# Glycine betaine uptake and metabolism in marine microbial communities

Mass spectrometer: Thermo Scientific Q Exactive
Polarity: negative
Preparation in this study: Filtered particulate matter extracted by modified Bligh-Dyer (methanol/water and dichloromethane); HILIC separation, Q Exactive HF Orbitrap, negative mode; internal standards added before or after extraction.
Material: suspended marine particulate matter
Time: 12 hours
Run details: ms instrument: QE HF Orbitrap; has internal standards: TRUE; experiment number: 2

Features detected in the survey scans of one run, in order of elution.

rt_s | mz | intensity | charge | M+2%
1193 | 191.057 | 2.5e5 | - | -
1193 | 134.071 | 2.4e5 | - | -
1193 | 135.030 | 2.4e5 | - | -
1193 | 139.050 | 2.3e5 | - | -
1193 | 179.057 | 2.3e5 | - | -
1193 | 98.035 | 2.1e5 | - | -
1193 | 115.014 | 2.1e5 | - | -
1193 | 203.093 | 2.1e5 | - | -
1193 | 132.019 | 2.1e5 | - | -
1193 | 176.046 | 2.1e5 | - | -
1193 | 135.055 | 2.0e5 | - | -
1193 | 117.019 | 1.9e5 | - | -
1193 | 110.024 | 1.9e5 | - | -
1193 | 142.040 | 1.9e5 | - | -
1193 | 165.077 | 1.9e5 | - | -
1193 | 204.089 | 1.9e5 | - | -
1193 | 180.077 | 1.8e5 | - | -
1193 | 135.067 | 1.7e5 | - | -
1193 | 73.016 | 1.6e5 | - | -
1193 | 159.030 | 1.5e5 | - | -
1193 | 174.078 | 1.4e5 | - | -
1193 | 72.992 | 1.3e5 | - | -
1193 | 112.039 | 1.3e5 | - | -
1193 | 100.003 | 1.3e5 | - | -
1193 | 172.051 | 1.1e5 | - | -
1193 | 141.030 | 8.4e4 | - | -
1194 | 146.071 | 2.9e5 | - | -
1194 | 193.072 | 1.9e5 | - | -
1194 | 185.082 | 1.7e5 | - | -
1194 | 112.998 | 1.6e5 | - | -
1194 | 171.138 | 1.2e5 | - | -
1195 | 60.869 | 4.6e5 | - | -
1195 | 63.999 | 1.4e5 | - | -
1196 | 228.089 | 2.5e5 | - | -
1196 | 158.046 | 1.5e5 | - | -
1197 | 94.979 | 7.6e5 | - | -
1197 | 222.915 | 2.0e5 | - | -
1198 | 96.969 | 1.5e5 | - | -
1199 | 89.013 | 2.5e5 | - | -
1199 | 133.059 | 1.4e5 | - | -
1199 | 306.885 | 1.0e5 | - | -
1199 | 161.082 | 1.0e5 | - | -
1200 | 133.051 | 6.4e5 | - | -
1200 | 172.062 | 2.9e5 | - | -
1200 | 198.078 | 2.7e5 | - | -
1200 | 173.082 | 2.3e5 | - | -
1200 | 210.078 | 2.0e5 | - | -
1200 | 188.057 | 1.7e5 | - | -
1200 | 191.093 | 1.5e5 | - | -
1200 | 114.935 | 1.5e5 | - | -
1201 | 156.942 | 3.3e5 | - | -
1201 | 190.974 | 1.4e5 | - | -
1202 | 60.870 | 7.4e5 | - | -
1202 | 256.891 | 1.2e5 | - | -
1203 | 138.019 | 1.2e5 | - | -
1205 | 80.916 | 9.1e4 | - | -
1208 | 61.017 | 8.8e5 | - | -
1211 | 107.024 | 1.1e6 | - | -
1211 | 108.019 | 1.0e6 | - | -
1211 | 95.024 | 9.6e5 | - | -
1211 | 124.051 | 9.2e5 | - | -
1211 | 65.997 | 8.0e5 | - | -
1211 | 157.051 | 7.9e5 | - | -
1211 | 110.035 | 7.9e5 | - | -
1211 | 175.062 | 7.8e5 | - | -
1211 | 125.034 | 6.7e5 | - | -
1211 | 97.040 | 6.3e5 | - | -
1211 | 99.019 | 6.2e5 | - | -
1211 | 111.055 | 6.2e5 | - | -
1211 | 138.066 | 5.8e5 | - | -
1211 | 161.046 | 5.7e5 | - | -
1211 | 76.987 | 5.6e5 | - | -
1211 | 93.008 | 5.6e5 | - | -
1211 | 69.008 | 5.5e5 | - | -
1211 | 116.024 | 5.0e5 | - | -
1211 | 140.046 | 4.9e5 | - | -
1211 | 186.078 | 4.9e5 | - | -
1211 | 111.019 | 4.7e5 | - | -
1211 | 137.035 | 4.3e5 | - | -
1211 | 166.061 | 4.2e5 | - | -
1211 | 96.008 | 3.7e5 | - | -
1211 | 164.046 | 3.6e5 | - | -
1211 | 94.003 | 3.6e5 | - | -
1211 | 205.073 | 3.2e5 | - | -
1211 | 120.019 | 3.2e5 | - | -
1211 | 84.019 | 3.1e5 | - | -
1211 | 123.019 | 3.0e5 | - | -
1211 | 178.062 | 3.0e5 | - | -
1211 | 138.030 | 2.9e5 | - | -
1211 | 94.029 | 2.9e5 | - | -
1211 | 127.050 | 2.8e5 | - | -
1211 | 150.030 | 2.7e5 | - | -
1211 | 96.056 | 2.4e5 | - | -
1211 | 179.057 | 2.3e5 | - | -
1211 | 98.035 | 2.3e5 | - | -
1211 | 72.008 | 2.2e5 | - | -
1211 | 134.071 | 2.1e5 | - | -
1211 | 165.077 | 2.1e5 | - | -
1211 | 104.024 | 2.1e5 | - | -
1211 | 119.060 | 2.0e5 | - | -
1211 | 193.072 | 1.7e5 | - | -
1211 | 108.056 | 1.7e5 | - | -
1211 | 162.959 | 1.1e5 | - | -
1212 | 61.005 | 2.4e5 | - | -
1212 | 286.889 | 1.1e5 | - | -
1212 | 100.003 | 1.1e5 | - | -
1212 | 245.914 | 8.5e4 | - | -
1212 | 171.138 | 1.2e5 | - | -
1213 | 256.911 | 2.4e5 | - | -
1213 | 84.008 | 1.3e5 | - | -
1213 | 123.901 | 9.0e4 | - | -
1214 | 227.895 | 2.0e5 | - | -
1214 | 135.944 | 1.4e5 | - | -
1214 | 256.891 | 9.4e4 | - | -
1215 | 96.969 | 1.3e5 | - | -
1216 | 165.019 | 1.1e5 | - | -
1216 | 122.966 | 8.7e4 | - | -
1219 | 61.001 | 8.2e5 | - | -
1220 | 121.028 | 2.6e5 | - | -
1220 | 253.902 | 2.3e5 | - | -
1220 | 134.981 | 1.3e5 | - | -
1220 | 105.935 | 9.0e4 | - | -
1221 | 244.904 | 1.8e5 | - | -
1221 | 85.028 | 9.1e4 | - | -
1222 | 60.974 | 1.6e5 | - | -
1222 | 89.013 | 1.1e5 | - | -
1223 | 61.027 | 2.6e5 | - | -
1224 | 60.958 | 1.7e5 | - | -
1224 | 134.071 | 1.5e5 | - | -
1224 | 94.029 | 1.4e5 | - | -
1225 | 60.870 | 6.0e5 | - | -
1226 | 88.003 | 1.3e5 | - | -
1226 | 76.969 | 9.8e4 | - | -
1227 | 122.035 | 8.7e5 | - | -
1227 | 66.008 | 8.5e5 | - | -
1227 | 108.019 | 5.3e5 | - | -
1227 | 61.005 | 2.4e5 | - | -
1227 | 67.029 | 2.1e5 | - | -
1227 | 84.019 | 2.0e5 | - | -
1227 | 203.928 | 1.7e5 | - | -
1227 | 184.062 | 1.4e5 | - | -
1227 | 108.056 | 1.4e5 | - | -
1227 | 185.083 | 1.2e5 | - | -
1228 | 213.073 | 1.7e5 | - | -
1228 | 226.073 | 1.2e5 | - | -
1229 | 61.037 | 1.4e5 | - | -
1229 | 171.138 | 1.3e5 | - | -
1229 | 141.000 | 9.6e4 | - | -
1229 | 61.036 | 3.1e5 | - | -
1229 | 256.911 | 2.1e5 | - | -
1231 | 173.083 | 2.4e5 | - | -
1231 | 201.078 | 2.0e5 | - | -
1231 | 76.987 | 1.9e5 | - | -
1231 | 228.089 | 1.5e5 | - | -
1232 | 90.009 | 6.5e5 | - | -
1232 | 93.008 | 3.4e5 | - | -
1232 | 116.024 | 3.3e5 | - | -
1232 | 216.089 | 2.4e5 | - | -
1232 | 146.071 | 2.2e5 | - | -
1232 | 89.013 | 1.8e5 | - | -
1232 | 138.030 | 1.7e5 | - | -
1232 | 174.067 | 1.6e5 | - | -
1232 | 191.093 | 1.5e5 | - | -
1232 | 165.078 | 1.4e5 | - | -
1232 | 210.078 | 1.3e5 | - | -
1232 | 245.914 | 1.1e5 | - | -
1232 | 72.992 | 8.8e4 | - | -
1234 | 227.891 | 1.9e5 | - | -
1235 | 60.967 | 1.0e6 | - | -
1235 | 116.927 | 3.6e5 | - | -
1235 | 101.034 | 1.4e5 | - | -
1235 | 96.969 | 1.2e5 | - | -
1236 | 61.017 | 5.9e5 | - | -
1236 | 60.870 | 5.0e5 | - | -
1237 | 190.974 | 1.4e5 | - | -
1237 | 304.920 | 1.0e5 | - | -
1239 | 184.062 | 1.4e5 | - | -
1239 | 133.984 | 9.6e4 | - | -
1240 | 236.915 | 9.9e4 | - | -
1241 | 61.017 | 8.9e5 | - | -
1242 | 134.981 | 1.2e5 | - | -
1242 | 200.094 | 8.2e4 | - | -
1243 | 90.009 | 5.0e5 | - | -
1244 | 338.896 | 8.2e4 | - | -
1245 | 127.050 | 1.5e5 | - | -
1245 | 94.004 | 1.2e5 | - | -
1245 | 165.018 | 1.1e5 | - | -
1245 | 179.057 | 1.0e5 | - | -
1245 | 193.072 | 1.0e5 | - | -
1245 | 185.082 | 9.9e4 | - | -
1246 | 225.089 | 1.1e5 | - | -
1246 | 138.019 | 1.1e5 | - | -
1246 | 164.082 | 9.9e4 | - | -
1246 | 204.089 | 9.8e4 | - | -
1246 | 129.029 | 9.7e4 | - | -
1246 | 110.024 | 8.1e4 | - | -
1247 | 76.003 | 1.8e5 | - | -
1247 | 272.924 | 1.8e5 | - | -
1247 | 76.987 | 1.5e5 | - | -
1247 | 63.999 | 1.0e5 | - | -
1248 | 60.983 | 9.6e5 | - | -
1248 | 134.071 | 1.1e5 | - | -
1248 | 98.035 | 1.1e5 | - | -
1248 | 119.060 | 1.1e5 | - | -
1249 | 227.894 | 1.9e5 | - | -
1249 | 112.039 | 8.1e4 | - | -
1251 | 150.030 | 2.0e5 | - | -
1251 | 210.078 | 1.3e5 | - | -
1252 | 116.024 | 2.5e5 | - | -
1252 | 191.093 | 1.4e5 | - | -
1252 | 108.038 | 1.3e5 | - | -
1253 | 132.983 | 3.8e5 | - | -
1253 | 61.008 | 1.7e5 | - | -
1253 | 214.933 | 1.6e5 | - | -
1253 | 141.000 | 1.2e5 | - | -
1253 | 203.928 | 1.1e5 | - | -
1253 | 200.057 | 9.5e4 | - | -
1254 | 129.091 | 1.3e5 | - | -
1254 | 101.023 | 1.2e5 | - | -
1256 | 96.969 | 1.3e5 | - | -
1256 | 135.944 | 8.0e4 | - | -
1257 | 133.984 | 9.9e4 | - | -
1258 | 286.889 | 1.3e5 | - | -
1259 | 61.017 | 6.8e5 | - | -
1259 | 88.003 | 1.3e5 | - | -
1259 | 89.023 | 1.1e5 | - | -
1260 | 160.051 | 3.5e5 | - | -
1261 | 75.993 | 2.6e5 | - | -
1261 | 205.073 | 1.7e5 | - | -
1261 | 159.030 | 1.5e5 | - | -
1261 | 165.077 | 1.1e5 | - | -
1261 | 104.024 | 1.1e5 | - | -
1261 | 199.170 | 8.2e4 | - | -
1263 | 122.035 | 9.9e5 | - | -
1263 | 187.062 | 3.7e5 | - | -
1263 | 216.089 | 2.8e5 | - | -
1263 | 164.046 | 2.5e5 | - | -
1263 | 201.078 | 2.4e5 | - | -
1263 | 108.055 | 2.2e5 | - | -
1263 | 228.089 | 2.1e5 | - | -
1263 | 210.078 | 2.0e5 | - | -
1263 | 184.062 | 1.8e5 | - | -
1263 | 60.978 | 1.8e5 | - | -
1263 | 120.019 | 1.7e5 | - | -
1263 | 138.030 | 1.7e5 | - | -
1263 | 174.067 | 1.6e5 | - | -
1263 | 146.054 | 1.6e5 | - | -
1263 | 188.057 | 1.4e5 | - | -
1263 | 185.082 | 1.4e5 | - | -
1263 | 161.082 | 1.3e5 | - | -
1263 | 203.093 | 1.3e5 | - | -
1263 | 162.078 | 1.3e5 | - | -
1263 | 135.019 | 1.2e5 | - | -
1263 | 196.062 | 1.2e5 | - | -
1263 | 176.046 | 1.2e5 | - | -
1263 | 101.034 | 1.2e5 | - | -
1263 | 204.089 | 1.1e5 | - | -
1263 | 225.089 | 1.1e5 | - | -
1263 | 245.914 | 1.1e5 | - | -
1263 | 183.067 | 1.0e5 | - | -
1263 | 339.905 | 8.3e4 | - | -
1263 | 141.030 | 7.4e4 | - | -
1264 | 157.051 | 5.7e5 | - | -
1264 | 186.078 | 4.0e5 | - | -
1264 | 148.961 | 3.7e5 | - | -
1265 | 135.030 | 1.7e5 | - | -
1265 | 160.062 | 1.6e5 | - | -
1265 | 134.071 | 1.4e5 | - | -
1265 | 134.981 | 9.4e4 | - | -
1265 | 61.004 | 3.1e5 | - | -
1265 | 101.023 | 1.7e5 | - | -
1265 | 84.008 | 1.6e5 | - | -
1265 | 157.011 | 1.0e5 | - | -
1266 | 69.008 | 2.5e5 | - | -
1266 | 61.005 | 2.1e5 | - | -
1266 | 100.003 | 1.1e5 | - | -
1266 | 141.000 | 1.1e5 | - | -
1266 | 94.003 | 1.0e5 | - | -
1266 | 154.061 | 9.9e4 | - | -
1267 | 66.009 | 6.4e5 | - | -
1267 | 107.043 | 4.0e5 | - | -
1267 | 65.997 | 3.7e5 | - | -
1267 | 67.029 | 3.4e5 | - | -
1267 | 63.999 | 1.5e5 | - | -
1267 | 73.016 | 1.3e5 | - | -
1268 | 133.059 | 1.2e5 | - | -
1271 | 122.966 | 1.0e5 | - | -
1272 | 266.410 | 9.0e4 | - | -
1273 | 114.935 | 1.4e5 | - | -
1274 | 238.948 | 2.2e5 | - | -
1274 | 76.987 | 1.3e5 | - | -
1275 | 61.027 | 2.5e5 | - | -
1276 | 222.930 | 1.1e5 | - | -
1276 | 134.981 | 9.9e4 | - | -
1276 | 129.029 | 8.8e4 | - | -
1277 | 60.979 | 2.2e5 | - | -
1277 | 171.138 | 1.1e5 | - | -
1279 | 173.082 | 2.0e5 | - | -
1279 | 213.073 | 1.6e5 | - | -
1280 | 61.017 | 9.2e5 | - | -
1281 | 191.093 | 1.2e5 | - | -
1281 | 183.067 | 1.0e5 | - | -
1282 | 244.903 | 1.1e5 | - | -
1282 | 220.083 | 6.7e4 | - | -
1283 | 96.969 | 1.2e5 | - | -
1284 | 225.089 | 1.4e5 | - | -
1284 | 249.970 | 1.1e5 | - | -
1284 | 101.023 | 1.1e5 | - | -
1284 | 266.411 | 1.3e5 | - | -
1284 | 165.018 | 1.2e5 | - | -
1284 | 146.024 | 1.0e5 | - | -
1284 | 166.054 | 7.6e4 | - | -
1285 | 133.059 | 1.1e5 | - | -
1286 | 61.027 | 2.6e5 | - | -
1286 | 214.081 | 2.1e5 | - | -
1286 | 119.060 | 1.4e5 | - | -
1286 | 105.935 | 1.0e5 | - | -
1287 | 61.016 | 8.8e5 | - | -
1288 | 94.992 | 2.6e5 | - | -
1288 | 265.910 | 2.1e5 | - | -
1288 | 304.920 | 1.2e5 | - | -
1289 | 100.984 | 3.5e5 | - | -
1289 | 134.071 | 1.3e5 | - | -
1289 | 274.909 | 1.2e5 | - | -
1290 | 171.067 | 5.6e5 | - | -
1290 | 210.078 | 1.9e5 | - | -
1290 | 156.056 | 9.5e4 | - | -
1294 | 85.003 | 7.9e5 | - | -
